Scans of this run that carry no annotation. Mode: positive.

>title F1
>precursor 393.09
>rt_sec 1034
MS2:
(149.01 100);
(279.77 74);
(166.77 67);
(150.03 66);
(278.78 48);
(167.80 37);
(280.68 13);
(260.43 12);
(261.41 9);
(151.08 7);
(277.93 5);
(163.04 3);
(180.80 3);
(170.95 3);
(259.63 3);
(202.96 2);
(121.82 2);
(168.69 2);
(112.14 2);
(377.36 2);
(361.32 2);
(305.04 1)
$$$$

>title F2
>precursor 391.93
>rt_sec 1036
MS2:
(149.00 100);
(278.69 63);
(166.75 62);
(260.36 15);
(162.92 6);
(180.78 5);
(112.64 4);
(279.68 4);
(165.71 2);
(149.97 2);
(258.93 1)
$$$$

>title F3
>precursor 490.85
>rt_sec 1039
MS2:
(378.78 100);
(266.79 50);
(451.60 34);
(377.90 26);
(408.65 26);
(409.63 16);
(265.59 14);
(410.67 12);
(249.01 12);
(350.57 10);
(399.44 10);
(392.09 10);
(473.13 9);
(204.88 9);
(395.66 7);
(381.91 7);
(476.65 7);
(395.05 6);
(222.40 6);
(368.44 6);
(280.57 6);
(446.86 6)
$$$$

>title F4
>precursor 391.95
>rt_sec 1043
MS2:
(149.01 100);
(278.73 66);
(166.75 55);
(260.56 11);
(163.02 5);
(112.22 4);
(259.79 4);
(277.74 4);
(279.88 2);
(180.83 1);
(112.88 1)
$$$$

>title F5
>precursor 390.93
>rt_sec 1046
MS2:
(148.96 100);
(278.73 66);
(166.78 58);
(260.41 18);
(162.95 7);
(180.75 4);
(112.58 3);
(165.85 2);
(149.57 1)
$$$$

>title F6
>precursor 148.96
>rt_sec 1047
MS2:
(116.70 100);
(148.78 15);
(134.40 10);
(129.72 3);
(119.50 3);
(115.47 3);
(104.79 3);
(131.04 2);
(113.94 2);
(132.77 2)
$$$$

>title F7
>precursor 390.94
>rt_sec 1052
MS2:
(149.01 100);
(278.73 69);
(166.74 48);
(260.46 12);
(180.70 3);
(162.96 3);
(259.56 3);
(112.62 2);
(277.67 1)
$$$$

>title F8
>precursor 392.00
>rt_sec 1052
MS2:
(149.00 100);
(278.73 72);
(166.78 47);
(260.32 16);
(180.70 4);
(112.69 4);
(163.01 4);
(166.08 4);
(121.07 2);
(150.09 2);
(180.06 1);
(261.41 1);
(279.83 1);
(257.67 1)
$$$$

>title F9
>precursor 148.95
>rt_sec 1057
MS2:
(116.57 100);
(134.50 31);
(130.81 12);
(105.10 8);
(148.85 5);
(101.89 5);
(103.72 1);
(129.92 1)
$$$$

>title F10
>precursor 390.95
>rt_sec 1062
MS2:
(149.01 100);
(278.74 73);
(166.75 54);
(260.48 13);
(162.92 4);
(112.47 3);
(180.68 3);
(277.75 2);
(259.34 1)
$$$$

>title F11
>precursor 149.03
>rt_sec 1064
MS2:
(116.62 100);
(134.00 35);
(134.65 30);
(129.75 29);
(105.06 9);
(115.36 5);
(136.98 5);
(130.85 4);
(119.97 3)
$$$$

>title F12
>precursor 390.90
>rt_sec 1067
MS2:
(148.99 100);
(278.74 60);
(166.80 52);
(260.41 11);
(180.68 3);
(163.05 3);
(112.59 3);
(166.18 2);
(258.99 2);
(275.67 1)
$$$$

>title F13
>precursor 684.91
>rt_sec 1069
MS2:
(428.86 100);
(358.49 60);
(429.80 30);
(354.94 19);
(284.67 13);
(372.57 11);
(359.44 9);
(356.42 9);
(325.04 8);
(460.44 7);
(340.92 6);
(373.59 6);
(357.63 6);
(238.42 5);
(298.64 5);
(342.36 4);
(444.75 4);
(268.69 4);
(459.35 4);
(461.32 3);
(312.65 3);
(573.08 3)
$$$$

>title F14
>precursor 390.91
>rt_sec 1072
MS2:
(149.01 100);
(278.71 59);
(166.75 52);
(260.37 20);
(180.73 5);
(277.95 4);
(112.65 4);
(259.23 3);
(163.03 2);
(163.97 1)
$$$$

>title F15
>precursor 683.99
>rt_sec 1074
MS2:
(428.83 100);
(358.54 66);
(354.92 17);
(372.49 13);
(460.19 9);
(340.91 6);
(357.20 4);
(224.76 3);
(325.09 3);
(284.62 3);
(269.12 3);
(266.99 3);
(298.58 3);
(356.09 3);
(280.85 2);
(488.56 2);
(460.88 2);
(414.85 2);
(386.18 1);
(418.56 1);
(342.33 1);
(457.34 1)
$$$$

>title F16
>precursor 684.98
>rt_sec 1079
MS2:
(428.83 100);
(358.48 73);
(429.83 24);
(359.57 18);
(372.49 16);
(354.86 10);
(340.78 8);
(325.20 6);
(356.63 6);
(460.49 5);
(342.06 5);
(284.57 4);
(356.02 4);
(418.33 4);
(390.10 3);
(573.16 3);
(445.96 3);
(298.65 3);
(348.92 3);
(326.24 2);
(373.62 2);
(444.82 2)
$$$$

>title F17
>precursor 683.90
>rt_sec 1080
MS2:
(428.79 100);
(358.51 65);
(372.68 17);
(354.86 12);
(325.06 7);
(266.99 6);
(284.87 6);
(268.89 5);
(357.61 5);
(356.81 4);
(342.17 4);
(339.63 4);
(340.87 3);
(460.53 3);
(298.70 3);
(389.06 2);
(238.62 2);
(386.47 2);
(458.25 2);
(282.35 2);
(312.91 2);
(459.76 2)
$$$$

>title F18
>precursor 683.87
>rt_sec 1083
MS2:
(428.87 100);
(358.41 71);
(354.89 13);
(372.56 12);
(342.57 5);
(325.16 5);
(444.79 4);
(284.68 4);
(460.54 4);
(340.82 4);
(356.57 3);
(268.96 3);
(428.09 3);
(459.85 2);
(312.52 2);
(298.68 2);
(208.78 2);
(386.63 2);
(488.78 2);
(414.74 2);
(297.85 2);
(294.78 1)
$$$$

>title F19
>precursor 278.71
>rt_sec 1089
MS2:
(166.57 100);
(148.99 41);
(250.13 40);
(201.71 39);
(204.63 39);
(165.21 23);
(246.70 20);
(180.67 20);
(257.65 16);
(259.55 13);
(224.80 12);
(163.14 12);
(236.08 11);
(137.06 9);
(179.75 6);
(278.75 4);
(260.93 3)
$$$$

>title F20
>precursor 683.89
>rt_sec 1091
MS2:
(428.83 100);
(358.48 79);
(354.77 23);
(372.47 14);
(342.38 13);
(284.66 9);
(357.52 7);
(324.98 7);
(460.26 7);
(340.81 7);
(268.86 5);
(356.46 5);
(298.72 4);
(220.74 3);
(238.56 3);
(282.93 2);
(601.26 2);
(585.73 2);
(390.13 2);
(371.11 2);
(267.21 2);
(404.39 2)
$$$$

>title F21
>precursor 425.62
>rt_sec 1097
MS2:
(408.09 100);
(425.29 68);
(379.70 57);
(389.63 38);
(377.89 33);
(314.01 32);
(341.92 27);
(195.79 26);
(317.64 23);
(392.97 4)
$$$$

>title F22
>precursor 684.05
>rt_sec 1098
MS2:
(428.87 100);
(358.54 73);
(372.65 18);
(354.83 12);
(386.35 8);
(460.51 6);
(340.79 6);
(298.55 6);
(284.75 6);
(342.37 4);
(418.34 4);
(325.04 3);
(528.05 3);
(389.20 3);
(294.65 3);
(446.11 2);
(356.03 2);
(445.00 2);
(238.67 2);
(356.82 2);
(401.12 2);
(312.73 2)
$$$$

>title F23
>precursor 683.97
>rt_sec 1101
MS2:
(428.80 100);
(358.55 51);
(354.74 16);
(372.57 11);
(357.85 10);
(325.14 10);
(460.33 7);
(298.50 5);
(340.92 5);
(342.17 4);
(386.46 4);
(356.73 4);
(266.72 3);
(268.82 3);
(238.69 3);
(312.73 2);
(401.18 2);
(570.98 2);
(284.58 2);
(316.69 2);
(224.65 2);
(488.69 2)
$$$$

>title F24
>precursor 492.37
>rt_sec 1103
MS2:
(380.72 100);
(411.23 68);
(379.62 31);
(366.25 30);
(418.16 29);
(397.41 28);
(460.19 28);
(280.58 25);
(352.56 25);
(351.52 24);
(267.70 22);
(304.61 20);
(378.71 20);
(333.91 19);
(446.28 18);
(268.76 18);
(266.75 17);
(353.52 17);
(365.20 16);
(290.92 15);
(232.75 14);
(334.70 13)
$$$$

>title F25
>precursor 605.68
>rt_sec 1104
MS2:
(595.05 100);
(493.24 68);
(549.05 60);
(425.58 52);
(424.65 48);
(369.78 35);
(549.70 28);
(482.76 21);
(467.93 21);
(429.67 16);
(385.34 15);
(464.26 14);
(477.74 14);
(437.59 14);
(507.53 13);
(384.21 13);
(499.03 12);
(555.60 11);
(379.58 11);
(348.51 10);
(478.57 10);
(596.04 10)
$$$$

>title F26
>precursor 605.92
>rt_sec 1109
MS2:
(595.08 100);
(425.62 56);
(549.07 50);
(493.27 41);
(306.37 22);
(549.79 21);
(313.65 20);
(596.08 20);
(494.10 14);
(369.56 14);
(327.05 13);
(330.36 12);
(556.43 12);
(354.00 10);
(381.45 10);
(482.96 10);
(384.05 9);
(410.09 8);
(277.04 6);
(380.71 6);
(464.48 5);
(416.55 5)
$$$$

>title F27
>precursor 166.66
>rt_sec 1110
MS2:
(149.00 100);
(119.89 53);
(134.71 18);
(152.65 15);
(163.00 15);
(133.71 10);
(149.93 7);
(121.13 6);
(151.76 3);
(130.76 3);
(166.74 2)
$$$$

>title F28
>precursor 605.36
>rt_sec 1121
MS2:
(493.00 100);
(426.03 89);
(549.32 84);
(594.94 78);
(313.65 31);
(383.91 27);
(478.55 19);
(362.01 18);
(424.69 17);
(596.35 16);
(370.04 15);
(436.53 15);
(447.10 13);
(482.37 12);
(464.47 11);
(505.35 10);
(278.20 10);
(392.85 9);
(334.86 8);
(543.38 7);
(367.84 7);
(463.78 6)
$$$$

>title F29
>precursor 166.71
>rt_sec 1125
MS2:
(148.96 100);
(119.90 19);
(134.64 16);
(133.61 9);
(152.47 6);
(148.16 4);
(121.07 4);
(138.86 2)
$$$$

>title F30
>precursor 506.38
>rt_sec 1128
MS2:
(357.76 100);
(464.03 76);
(488.11 70);
(442.86 56);
(456.42 50);
(386.95 41);
(475.50 39);
(381.95 38);
(448.22 36);
(349.77 25);
(351.23 23);
(244.93 20);
(361.22 19);
(414.88 16);
(460.23 9);
(394.22 6)
$$$$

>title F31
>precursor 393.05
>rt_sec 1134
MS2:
(149.06 100);
(279.78 73);
(149.99 39);
(166.79 37);
(167.72 36);
(278.81 36);
(261.53 19);
(260.32 13);
(180.93 7);
(166.10 4);
(163.00 4);
(280.71 4);
(258.92 3);
(347.18 2);
(305.15 2);
(151.01 2);
(113.57 2);
(120.85 2);
(325.24 2);
(164.78 2);
(257.91 2);
(112.58 2)
$$$$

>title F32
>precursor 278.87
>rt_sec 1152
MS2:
(166.72 100);
(204.60 74);
(148.97 32);
(264.34 24);
(196.08 17);
(248.45 13);
(107.54 11);
(261.01 11);
(264.99 7);
(259.51 7);
(176.48 7);
(268.30 7);
(218.62 6);
(144.90 5);
(249.55 3);
(269.22 3);
(266.23 2);
(154.78 2)
$$$$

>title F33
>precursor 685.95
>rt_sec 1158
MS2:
(429.87 100);
(358.49 75);
(428.78 53);
(373.73 25);
(356.82 25);
(430.85 22);
(359.54 20);
(354.78 14);
(355.86 13);
(372.33 12);
(340.89 12);
(325.06 11);
(461.58 10);
(603.72 10);
(387.29 8);
(266.96 8);
(360.57 8);
(572.99 7);
(604.50 7);
(318.94 7);
(285.46 6);
(460.00 6)
$$$$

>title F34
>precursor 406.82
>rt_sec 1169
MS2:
(365.16 100);
(405.25 29);
(210.91 24);
(278.05 22);
(148.92 21);
(388.83 20);
(309.33 17);
(190.80 16);
(167.06 15);
(391.51 13);
(300.61 10);
(317.10 9);
(295.03 8);
(207.01 7);
(278.76 6);
(274.71 5)
$$$$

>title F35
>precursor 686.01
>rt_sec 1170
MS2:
(428.87 100);
(429.77 71);
(358.78 65);
(430.76 56);
(359.69 50);
(373.69 21);
(355.05 19);
(372.53 17);
(360.61 13);
(573.13 12);
(444.86 11);
(461.44 10);
(386.91 8);
(387.58 8);
(224.79 8);
(355.96 7);
(445.96 7);
(343.00 7);
(442.59 7);
(230.55 6);
(298.37 6);
(340.88 6)
$$$$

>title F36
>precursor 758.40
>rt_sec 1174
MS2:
(298.66 100);
(358.45 73);
(266.94 50);
(502.76 36);
(280.93 35);
(428.81 34);
(312.81 32);
(324.86 30);
(344.63 28);
(282.82 26);
(588.30 17);
(297.77 16);
(492.31 16);
(690.64 15);
(372.73 13);
(695.23 12);
(565.02 12);
(356.41 10);
(414.85 10);
(740.18 9);
(296.70 8);
(658.69 8)
$$$$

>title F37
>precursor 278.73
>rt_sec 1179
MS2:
(166.57 100);
(148.95 52);
(279.01 31);
(204.52 26);
(167.74 9);
(213.56 8);
(261.03 7);
(144.94 7);
(264.00 6);
(250.11 5);
(246.72 3);
(220.54 2)
$$$$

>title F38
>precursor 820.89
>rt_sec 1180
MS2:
(713.02 100);
(767.12 62);
(354.76 54);
(761.46 36);
(573.94 31);
(689.25 28);
(669.82 27);
(489.42 27);
(687.41 27);
(460.51 25);
(567.10 19);
(397.05 18);
(461.18 17);
(508.60 12);
(493.04 12);
(549.06 7);
(458.56 7);
(708.55 6);
(636.71 6);
(776.19 5);
(520.13 4)
$$$$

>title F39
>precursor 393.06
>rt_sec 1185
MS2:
(149.04 100);
(279.77 66);
(166.83 42);
(150.00 41);
(278.78 35);
(167.72 26);
(261.53 16);
(151.14 10);
(280.68 9);
(166.14 9);
(260.46 6);
(278.15 5);
(259.38 5);
(180.70 5);
(113.21 5);
(163.09 5);
(112.43 3);
(148.28 3);
(239.06 2);
(168.87 2);
(354.13 2);
(361.16 2)
$$$$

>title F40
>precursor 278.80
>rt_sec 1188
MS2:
(166.72 100);
(204.70 50);
(231.76 12);
(148.92 10);
(96.86 7);
(217.03 7);
(127.99 7);
(264.60 5);
(149.53 4);
(215.62 2)
$$$$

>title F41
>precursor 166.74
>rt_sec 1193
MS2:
(148.96 100);
(119.89 29);
(152.59 27);
(134.66 16);
(74.81 6);
(154.64 6);
(166.37 5);
(110.16 4);
(150.23 3);
(167.13 3);
(133.31 3);
(151.66 3);
(106.51 2);
(137.87 2);
(163.16 2)
$$$$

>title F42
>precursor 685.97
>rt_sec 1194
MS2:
(429.83 100);
(428.89 90);
(359.54 74);
(358.42 48);
(360.57 38);
(357.21 29);
(430.91 28);
(269.09 21);
(372.76 18);
(341.74 14);
(286.78 13);
(284.73 12);
(646.48 11);
(343.03 11);
(355.94 10);
(373.60 10);
(312.20 9);
(460.42 9);
(294.85 8);
(267.00 7);
(374.78 7);
(573.12 7)
$$$$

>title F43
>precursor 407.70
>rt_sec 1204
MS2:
(390.87 100);
(397.18 63);
(166.29 49);
(400.02 49);
(376.67 48);
(389.00 42);
(378.73 40);
(374.71 33);
(361.73 29);
(344.98 28);
(348.92 28);
(278.74 24);
(389.69 24);
(395.48 24);
(370.21 23);
(337.91 22);
(258.86 12);
(300.74 11);
(392.72 5)
$$$$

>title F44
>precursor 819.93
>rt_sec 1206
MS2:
(762.78 100);
(802.48 96);
(702.62 58);
(333.22 26);
(774.19 24);
(800.21 22);
(703.89 12);
(441.01 8);
(757.29 8);
(797.84 5);
(796.74 4)
$$$$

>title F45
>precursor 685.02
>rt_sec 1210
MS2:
(428.82 100);
(358.38 70);
(429.83 57);
(359.45 34);
(354.84 17);
(372.72 11);
(461.56 10);
(573.22 8);
(373.67 7);
(238.67 6);
(444.50 5);
(476.89 5);
(596.29 5);
(284.66 5);
(437.62 5);
(488.71 5);
(391.02 4);
(326.19 4);
(340.59 4);
(597.05 4);
(364.00 4);
(325.00 3)
$$$$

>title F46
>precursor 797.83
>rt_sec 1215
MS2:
(604.51 100);
(710.31 21);
(782.22 20);
(706.23 16);
(416.01 15);
(332.58 10);
(498.86 5)
$$$$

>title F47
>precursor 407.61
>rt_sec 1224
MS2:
(392.59 100);
(345.59 50);
(271.74 44);
(390.40 43);
(370.14 27);
(355.37 20);
(307.30 19);
(325.62 16);
(328.01 15);
(282.68 14);
(378.11 12);
(312.00 11);
(166.93 10);
(278.72 10);
(300.78 8);
(132.79 7);
(148.91 7);
(402.93 6);
(323.24 6);
(393.58 6);
(257.14 5);
(220.91 4)
$$$$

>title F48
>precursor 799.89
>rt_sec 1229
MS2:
(426.45 100);
(498.08 77);
(656.10 49);
(673.98 34);
(714.93 27);
(673.28 24);
(782.22 24);
(511.03 20);
(555.05 19);
(628.55 13);
(701.19 12);
(755.53 10);
(481.68 9);
(725.65 5)
$$$$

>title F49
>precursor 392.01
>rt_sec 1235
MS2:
(149.00 100);
(278.77 78);
(166.75 53);
(260.54 11);
(279.68 5);
(150.04 4);
(163.05 4);
(180.72 3);
(277.67 3);
(167.96 3);
(112.62 3);
(259.30 2);
(121.00 1)
$$$$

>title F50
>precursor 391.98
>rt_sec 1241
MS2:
(149.01 100);
(278.75 68);
(166.71 51);
(260.45 12);
(112.64 3);
(163.02 3);
(180.65 3);
(279.92 2);
(259.11 2);
(120.82 2);
(150.02 1);
(167.74 1);
(148.23 1);
(276.09 1)
$$$$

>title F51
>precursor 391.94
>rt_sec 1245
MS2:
(149.01 100);
(278.75 75);
(166.72 51);
(260.47 16);
(180.73 5);
(162.99 5);
(112.70 4);
(277.84 4);
(279.80 2);
(258.10 1);
(148.38 1);
(166.12 1);
(150.12 1)
$$$$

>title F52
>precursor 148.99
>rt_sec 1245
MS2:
(116.66 100);
(134.57 70);
(102.00 14);
(131.97 14);
(133.91 8);
(130.35 7);
(115.88 6);
(105.92 3);
(102.94 2);
(92.76 2);
(121.20 2)
$$$$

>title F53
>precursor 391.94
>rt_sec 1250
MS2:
(149.02 100);
(278.67 60);
(166.75 42);
(260.41 21);
(163.04 4);
(180.59 4);
(112.55 2);
(279.43 2);
(166.14 2);
(259.27 2);
(150.03 1);
(147.86 1)
$$$$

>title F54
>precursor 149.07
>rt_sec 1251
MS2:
(116.61 100);
(134.40 33);
(87.67 8);
(133.77 6);
(120.87 5);
(118.38 4);
(129.62 4);
(146.83 4);
(101.88 2);
(130.90 1);
(135.40 1);
(102.61 1)
$$$$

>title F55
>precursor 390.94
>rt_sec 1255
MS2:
(149.02 100);
(278.70 63);
(166.74 58);
(260.46 16);
(162.90 6);
(180.68 3);
(112.62 3);
(166.02 2);
(165.41 2);
(259.15 1);
(111.89 1)
$$$$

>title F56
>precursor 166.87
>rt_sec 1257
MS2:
(148.92 100);
(119.87 88);
(134.69 14);
(152.66 12);
(162.69 10);
(149.55 6);
(106.91 6);
(133.48 4);
(154.44 2);
(120.99 2)
$$$$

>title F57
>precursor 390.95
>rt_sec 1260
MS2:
(149.02 100);
(278.73 67);
(166.73 55);
(260.51 10);
(180.61 6);
(163.05 5);
(259.79 3);
(148.25 2);
(111.76 2);
(112.64 2);
(259.11 1);
(380.03 1)
$$$$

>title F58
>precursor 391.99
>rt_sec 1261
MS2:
(148.99 100);
(278.70 74);
(166.75 50);
(260.33 18);
(180.78 5);
(112.80 5);
(163.05 4);
(149.88 3);
(167.90 2);
(279.67 2);
(261.41 2);
(259.39 1)
$$$$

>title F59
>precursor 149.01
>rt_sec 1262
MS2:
(116.61 100);
(134.56 33);
(148.69 18);
(129.97 12);
(115.62 11);
(101.74 7);
(131.03 2);
(72.76 1)
$$$$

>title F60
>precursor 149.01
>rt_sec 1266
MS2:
(116.65 100);
(134.48 59);
(129.74 15);
(104.84 14);
(136.51 9);
(72.74 6);
(120.87 1)
$$$$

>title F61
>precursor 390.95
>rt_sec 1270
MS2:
(149.04 100);
(278.70 74);
(166.74 54);
(260.46 19);
(112.65 5);
(180.83 5);
(277.81 4);
(163.18 3);
(259.62 2);
(121.05 1);
(258.66 1)
$$$$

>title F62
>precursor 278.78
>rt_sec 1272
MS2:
(166.74 100);
(204.50 62);
(243.30 43);
(148.97 40);
(246.35 37);
(163.04 34);
(242.60 26);
(240.37 23);
(231.15 20);
(85.88 19);
(219.12 17);
(222.63 12);
(103.53 8);
(260.02 8);
(180.42 8);
(250.93 5);
(279.01 5);
(174.87 3)
$$$$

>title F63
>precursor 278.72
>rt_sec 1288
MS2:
(204.56 100);
(166.87 95);
(148.93 79);
(165.99 29);
(260.81 19);
(188.75 18);
(228.77 16);
(180.80 12);
(114.54 8);
(205.55 8);
(235.97 8);
(224.15 5);
(250.80 4);
(278.86 2)
$$$$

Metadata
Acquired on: LCQ Advantage
Sample: run type: medium control; treatment: taurolithocholic acid (TLCA)
Study: Biofilm inhibitor taurolithocholic acid alters colony morphology, specialized metabolism, and virulence of Pseudomonas aeruginosa
Accession: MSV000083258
